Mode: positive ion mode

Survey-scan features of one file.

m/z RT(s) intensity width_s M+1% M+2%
681.064 216 2.7e1 4 - -
318.036 216 1.5e1 4 - -
158.004 216 1.1e1 4 - -
633.050 216 7.1e0 2 - -
130.163 218 3.6e1 3 - -
102.092 218 2.0e1 6 - -
407.191 218 7.1e0 4 - -
112.957 218 7.1e0 3 - -
319.134 219 1.1e1 3 - -
368.117 219 2.0e1 3 - -
391.110 220 1.7e1 4 - -
110.020 220 1.4e1 2 - -
173.134 220 9.1e0 3 - -
130.969 222 3.2e1 3 - -
114.972 222 8.4e0 6 - -
634.045 222 7.1e0 3 - -
743.204 223 5.4e1 3 - -
128.957 223 2.4e1 7 - -
158.964 223 5.0e1 20 - -
111.024 224 2.6e1 6 - -
111.019 224 2.0e1 4 - -
145.934 224 9.1e0 5 - -
113.967 226 4.4e1 25 - -
986.295 227 1.4e1 5 - -
1214.706 227 7.1e0 4 - -
681.055 228 4.9e1 3 - -
619.110 228 2.5e1 4 - -
318.037 228 2.0e1 5 - -
1185.258 228 1.2e1 5 - -
647.129 228 1.1e1 3 - -
680.068 229 5.5e1 5 - -
603.132 229 5.4e1 6 - -
158.967 229 3.6e1 4 - -
407.177 229 3.3e1 4 - -
1212.169 229 1.3e1 5 - -
1159.268 229 1.1e1 4 - -
1247.182 230 1.1e1 5 - -
408.177 231 4.7e1 6 - -
431.291 231 1.7e1 4 - -
610.113 231 1.3e1 8 - -
634.060 231 5.3e1 6 - -
155.001 231 1.7e1 3 - -
1199.211 232 4.8e1 4 - -
600.619 232 1.5e1 5 - -
588.149 233 1.1e1 8 - -
594.140 234 8.1e0 3 - -
341.130 234 1.7e1 3 - -
1221.318 235 3.4e1 2 - -
186.954 235 1.1e1 5 - -
633.131 235 3.5e1 3 39 -
349.147 235 3.4e1 4 - -
434.268 235 2.0e1 3 - -
627.165 236 2.6e1 4 - -
130.972 236 2.2e1 8 - -
667.074 236 2.2e1 2 - -
628.147 236 8.1e0 5 - -
787.198 237 3.3e1 3 - -
143.959 237 7.6e0 7 - -
349.143 239 1.7e1 4 - -
577.181 239 9.1e0 4 - -
201.012 239 1.0e1 4 - -
617.152 240 9.3e0 2 - -
128.955 241 2.5e1 7 - -
102.013 241 9.1e0 3 - -
111.022 242 2.1e1 13 - -
143.044 242 7.1e0 4 - -
403.253 243 2.4e1 4 - -
618.062 243 5.5e1 5 - -
593.125 243 2.7e1 3 - -
708.060 243 1.9e1 3 - -
416.236 243 1.8e1 4 - -
1747.359 244 5.1e1 3 - -
1151.279 244 4.1e1 5 - -
1748.338 244 3.6e1 3 - -
665.089 244 3.3e1 7 - -
1295.198 245 4.3e1 2 - -
1806.450 245 1.1e1 3 - -
304.171 246 3.1e1 3 - -
597.157 246 2.1e1 4 - -
596.161 246 4.5e1 5 - -
102.096 247 1.6e1 5 - -
158.008 248 1.0e1 6 - -
111.019 248 1.8e1 6 - -
619.080 249 4.8e1 6 - -
1184.198 249 4.6e1 3 - -
610.251 249 2.6e1 7 - -
1151.304 249 2.3e1 5 - -
1184.233 250 2.4e1 3 - -
1185.222 250 2.3e1 4 - -
549.147 250 1.9e1 6 - -
1724.469 250 1.1e1 4 - -
1168.258 250 8.1e0 3 - -
100.507 250 7.1e0 4 - -
664.070 250 3.6e1 4 - -
603.107 250 2.8e1 4 - -
445.114 250 2.2e1 3 - -
316.065 250 9.1e0 4 - -
310.039 251 1.4e1 4 - -
159.106 252 4.3e1 3 - -
110.015 252 1.1e1 4 - -
553.212 252 8.1e0 3 - -
594.162 252 1.7e1 2 - -
185.992 252 8.1e0 8 - -
177.056 253 4.7e1 3 - -
577.151 253 2.9e1 3 - -
757.219 253 5.1e1 5 - -
113.965 253 3.6e1 4 - -
577.165 253 2.6e1 5 - -
708.060 253 1.1e1 5 - -
758.213 254 2.2e1 4 - -
111.523 254 7.1e0 2 - -
235.554 255 4.6e1 2 - -
113.968 255 4.3e1 19 - -
612.180 256 1.7e1 5 - -
1245.239 257 4.2e1 3 - -
1211.296 257 3.7e1 3 78 -
1227.259 257 1.6e1 3 - -
1189.320 257 4.3e1 3 62 -
595.748 257 4.2e1 2 - -
633.121 257 3.5e1 4 - -
690.096 258 1.0e1 3 - -
694.089 258 1.8e1 4 - -
325.045 259 1.8e1 3 - -
201.021 259 9.1e0 4 - -
338.089 259 4.9e1 3 - -
577.160 259 3.3e1 6 - -
102.093 259 2.0e1 15 - -
186.961 259 1.8e1 8 - -
834.199 259 1.4e1 4 - -
583.228 259 7.1e0 4 - -
449.118 260 9.0e0 5 - -
111.020 260 2.4e1 4 - -
201.015 261 1.3e1 5 - -
302.205 261 1.2e1 2 - -
593.146 262 3.0e1 6 - -
536.228 262 3.7e1 4 - -
472.033 262 3.2e1 3 - -
652.157 262 1.0e1 4 - -
542.206 263 2.8e1 4 - -
613.161 263 1.2e1 5 - -
771.209 264 4.5e1 4 58 -
143.105 264 7.3e0 4 - -
625.420 264 4.4e1 3 - -
540.188 264 1.6e1 3 - -
819.183 265 3.3e1 3 - -
1272.313 265 2.7e1 3 - -
628.684 265 4.7e1 3 - -
373.245 265 3.5e1 2 - -
683.094 265 1.5e1 3 - -
801.196 265 1.4e1 3 - -
676.097 265 1.4e1 5 - -
653.143 265 1.1e1 5 - -
570.602 265 1.1e1 2 - -
681.103 266 4.6e1 4 - -
629.699 266 3.2e1 3 - -
340.058 266 2.8e1 5 - -
559.049 266 2.5e1 5 - -
318.199 268 1.3e1 3 - -
110.022 268 1.3e1 4 - -
112.021 268 1.2e1 5 - -
577.161 269 3.5e1 4 - -
737.085 269 5.6e1 3 - -
110.018 269 1.2e1 7 - -
593.152 270 4.4e1 2 - -
339.073 270 1.6e1 5 - -
542.218 270 1.4e1 5 - -
773.220 270 1.2e1 5 - -
374.226 271 4.8e1 3 - -
177.058 271 1.5e1 4 - -
778.085 271 1.6e1 3 - -
235.189 271 1.6e1 4 - -
682.137 272 3.9e1 4 - -
358.313 272 3.8e1 3 - -
130.971 272 3.4e1 20 - -
111.019 272 3.0e1 7 - -
102.093 272 1.9e1 7 - -
668.119 272 1.2e1 5 - -
158.963 273 5.3e1 3 - -
147.045 273 1.7e1 5 - -
201.010 273 1.6e1 6 - -
423.128 273 1.5e1 4 - -
185.969 273 8.1e0 4 - -
760.210 274 1.7e1 3 - -
110.023 274 1.1e1 5 - -
303.218 275 1.1e1 3 - -
143.965 275 8.5e0 6 - -
102.016 275 7.5e0 5 - -
785.190 276 1.7e1 4 - -
143.115 276 1.4e1 3 - -
155.002 276 2.2e1 8 - -
112.015 276 1.4e1 4 - -
378.101 277 4.7e1 3 - -
612.168 277 1.6e1 6 - -
577.160 278 5.2e1 7 - -
596.164 278 3.3e1 6 - -
128.956 278 3.3e1 6 - -
591.153 278 1.5e1 3 - -
488.317 278 1.2e1 4 - -
233.086 278 4.1e1 3 - -
409.115 279 1.5e1 3 - -
102.095 279 2.0e1 7 - -
201.007 280 1.3e1 6 - -
407.176 281 1.8e1 4 - -
646.305 281 1.2e1 6 - -
110.025 281 7.1e0 3 - -
112.016 282 1.3e1 4 - -
568.251 283 1.2e1 4 - -
548.041 284 1.8e1 4 - -
128.952 285 2.6e1 5 - -
549.171 285 1.4e1 5 - -
145.935 285 7.8e0 4 - -
113.967 286 5.3e1 25 - -
155.008 286 2.3e1 8 - -
112.014 286 1.4e1 4 - -
340.080 286 1.2e1 5 - -
100.514 286 7.1e0 5 - -
130.968 287 3.0e1 4 - -
596.173 287 2.7e1 4 - -
102.092 287 1.6e1 4 - -
111.022 287 3.6e1 24 - -
110.020 287 1.1e1 5 - -
578.174 288 2.5e1 5 - -
436.070 288 2.0e1 3 - -
411.190 288 9.1e0 4 - -
597.176 288 9.1e0 5 - -
130.972 289 2.9e1 4 - -
944.122 290 1.8e1 2 - -
801.895 291 5.3e1 3 - -
1655.349 291 5.3e1 3 - -
833.209 291 5.1e1 4 60 -
815.192 291 4.8e1 2 - -
678.085 291 4.1e1 4 62 -
147.045 291 3.5e1 4 - -
479.107 291 1.9e1 5 - -
813.173 291 3.9e1 4 - -
849.216 291 1.2e1 5 - -
1625.328 292 4.7e1 4 80 -
1573.417 292 4.5e1 3 - -
813.688 292 2.0e1 4 - -
771.875 292 4.9e1 3 - -
1624.348 292 3.6e1 4 - -
331.149 292 7.1e0 6 - -
785.196 293 4.1e1 4 63 -
1595.327 293 3.8e1 3 - -
565.157 293 2.5e1 4 - -
649.088 293 2.3e1 4 - -
769.872 293 1.5e1 4 - -
414.090 293 1.2e1 6 - -
914.108 293 1.2e1 3 - -
413.070 293 3.1e1 5 - -
1597.326 293 2.1e1 4 - -
809.161 293 2.0e1 4 - -
414.074 293 1.8e1 4 - -
251.182 294 1.2e1 4 - -
128.954 295 3.2e1 5 - -
321.060 296 2.0e1 5 - -
207.071 296 4.3e1 3 - -
130.971 296 3.1e1 8 - -
175.151 296 2.2e1 3 - -
102.092 296 1.4e1 5 - -
111.988 297 1.8e1 4 - -
319.043 297 1.2e1 3 - -
821.282 298 9.1e0 3 - -
495.132 298 4.1e1 4 - -
701.181 299 2.3e1 7 - -
976.286 299 1.1e1 5 - -
102.094 300 2.0e1 14 - -
201.015 300 1.8e1 6 - -
182.984 300 1.4e1 6 - -
594.258 301 4.1e1 12 - -
189.096 301 4.7e1 4 - -
209.154 302 3.3e1 4 - -
169.980 302 8.1e0 8 - -
538.256 302 1.9e1 3 - -
774.246 302 1.1e1 5 - -
128.957 303 3.0e1 3 - -
131.089 304 1.9e1 3 - -
509.134 305 4.2e1 3 - -
347.076 305 3.3e1 3 - -
186.959 306 2.1e1 6 - -
112.018 306 1.9e1 4 - -
470.251 306 1.6e1 4 - -
447.187 306 5.3e1 2 - -
307.106 306 4.8e1 4 - -
127.042 306 2.2e1 2 - -
425.206 306 1.4e1 4 - -
177.059 306 1.3e1 5 - -
103.043 306 9.1e0 3 - -
551.171 307 2.9e1 4 - -
552.253 308 5.5e1 6 - -
113.965 308 4.8e1 7 13 -
371.204 308 3.3e1 3 - -
155.003 308 2.6e1 15 - -
358.272 308 2.1e1 4 - -
158.005 308 1.4e1 9 - -
102.017 308 7.7e0 5 - -
137.099 308 1.7e1 3 - -
130.967 309 3.0e1 9 - -
185.993 309 1.3e1 7 - -
774.207 310 2.6e1 4 - -
656.177 311 1.8e1 5 - -
601.175 311 3.6e1 3 - -
336.186 311 3.5e1 3 - -
378.246 311 1.2e1 5 - -
655.191 312 4.3e1 3 - -
110.020 312 1.2e1 8 - -
435.117 312 1.4e1 3 - -
114.974 312 1.2e1 4 - -
123.047 314 3.3e1 3 - -
105.036 314 3.8e1 4 - -
892.204 315 2.0e1 6 - -
149.031 316 4.1e1 4 - -
182.991 316 1.4e1 4 - -
875.179 316 2.0e1 3 - -
515.150 316 1.1e1 4 - -
1530.264 317 5.0e1 3 - -
1041.174 317 3.4e1 3 - -
1017.245 317 2.8e1 3 - -
633.084 317 2.5e1 2 - -
1241.388 317 2.0e1 3 - -
1533.305 318 2.0e1 4 - -
509.138 318 1.8e1 7 - -
526.128 318 1.6e1 5 - -
1043.166 318 1.4e1 4 - -
547.048 318 8.1e0 4 - -
541.117 318 1.3e1 4 - -
111.989 318 1.2e1 7 - -
507.114 319 3.7e1 4 - -
301.075 319 3.0e1 4 - -
593.049 319 2.1e1 4 - -
758.215 319 1.2e1 4 - -
191.145 320 2.6e1 4 - -
805.257 320 1.2e1 3 - -
158.004 320 1.2e1 9 - -
816.202 321 2.5e1 5 72 -
625.190 321 1.1e1 3 - -
839.319 322 1.2e1 2 - -
130.969 322 3.9e1 28 - -
102.091 322 1.7e1 3 - -
993.305 322 1.2e1 4 - -
112.017 323 2.0e1 13 - -
139.985 324 1.0e1 6 - -
550.248 325 1.2e1 5 - -
684.192 326 4.2e1 3 - -
111.989 326 1.6e1 6 - -
186.965 327 2.6e1 4 - -
114.981 327 8.1e0 8 - -
492.127 327 1.7e1 7 - -
171.989 327 1.0e1 6 - -
159.974 327 7.1e0 4 - -
128.954 328 3.8e1 11 - -
182.986 328 2.2e1 4 - -
201.014 328 1.8e1 3 - -
102.095 328 1.8e1 6 - -
100.507 328 7.1e0 2 - -
112.018 329 2.1e1 13 - -
464.232 330 7.1e0 5 - -
331.082 331 5.0e1 3 - -
772.219 331 5.0e1 3 - -
185.983 331 1.2e1 9 - -
746.203 331 2.9e1 3 - -
479.123 331 1.4e1 5 - -
680.198 332 1.9e1 5 - -
759.189 332 1.7e1 4 - -
672.207 332 1.7e1 4 - -
100.511 332 1.4e1 5 - -
711.187 333 2.3e1 5 - -
186.961 333 1.9e1 5 - -
433.237 333 2.5e1 5 - -
835.270 334 5.6e1 3 - -
102.094 334 1.9e1 4 - -
793.179 334 1.3e1 4 - -
666.214 334 1.1e1 3 - -
786.183 334 8.6e0 4 - -
201.013 335 1.7e1 5 - -
100.514 336 8.1e0 4 - -
143.967 336 7.1e0 5 - -
625.165 336 1.2e1 3 - -
115.967 337 1.1e1 7 - -
720.225 337 5.0e1 5 - -
757.237 337 1.3e1 3 - -
128.952 338 3.0e1 6 - -
110.019 338 2.1e1 6 - -
102.092 338 1.8e1 7 - -
111.984 338 1.8e1 4 - -
171.998 338 9.1e0 5 - -
149.951 338 7.1e0 6 - -
186.962 339 2.3e1 4 - -
319.084 340 3.1e1 3 - -
100.512 340 1.1e1 4 - -
405.112 341 1.5e1 3 - -
115.966 341 1.3e1 5 - -
157.997 342 9.1e0 5 - -
671.182 342 2.1e1 4 - -
711.204 343 3.1e1 5 - -
201.012 343 1.9e1 11 - -
145.935 343 1.1e1 9 - -
112.017 344 2.0e1 6 - -
185.984 344 1.3e1 9 - -
680.184 345 1.0e1 4 - -
